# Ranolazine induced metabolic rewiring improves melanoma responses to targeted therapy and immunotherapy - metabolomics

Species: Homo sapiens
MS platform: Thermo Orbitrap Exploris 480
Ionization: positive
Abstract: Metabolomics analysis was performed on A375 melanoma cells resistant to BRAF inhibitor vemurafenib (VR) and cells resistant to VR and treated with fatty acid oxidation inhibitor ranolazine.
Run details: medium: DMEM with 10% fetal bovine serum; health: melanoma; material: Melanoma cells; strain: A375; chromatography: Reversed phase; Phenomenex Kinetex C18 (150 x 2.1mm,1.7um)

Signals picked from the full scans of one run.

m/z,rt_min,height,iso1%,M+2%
216.923,0.70,1.1e6,-,-
142.948,0.70,8.6e6,-,-
166.086,0.70,2.0e6,12,-
217.105,0.70,1.1e6,-,-
340.803,0.71,1.4e6,-,-
338.806,0.71,1.4e6,-,-
398.762,0.71,1.2e6,-,-
456.720,0.71,1.1e6,-,-
372.738,0.71,1.0e6,-,-
342.847,0.71,1.4e6,-,-
80.948,0.71,8.2e6,-,-
320.866,0.71,1.2e6,-,-
98.984,0.72,1.4e7,-,-
284.889,0.72,1.1e6,-,-
98.984,0.72,1.6e7,-,-
262.907,0.72,4.0e6,-,-
98.984,0.73,1.5e7,-,-
382.866,0.73,1.2e6,-,-
98.984,0.74,2.4e7,-,-
256.264,0.74,1.2e6,-,-
330.073,0.75,4.4e6,-,-
258.110,0.75,2.1e6,8,-
98.984,0.75,2.6e7,-,-
308.091,0.75,2.0e7,11,4
282.279,0.76,1.5e6,-,-
98.984,0.76,2.6e7,-,-
148.043,0.76,2.7e6,5,5
182.081,0.76,2.5e6,9,-
166.086,0.76,1.4e6,-,-
220.118,0.76,1.1e6,9,-
132.102,0.79,4.4e6,-,-
132.102,0.80,6.0e6,-,-
98.512,0.82,2.2e6,-,-
89.507,0.82,2.2e6,-,-
308.091,0.84,7.4e6,11,4
89.507,0.86,2.3e6,-,-
132.102,0.88,7.8e6,7,-
86.097,0.88,1.3e6,4,-
159.113,0.89,1.6e6,-,-
89.507,0.89,2.4e6,-,-
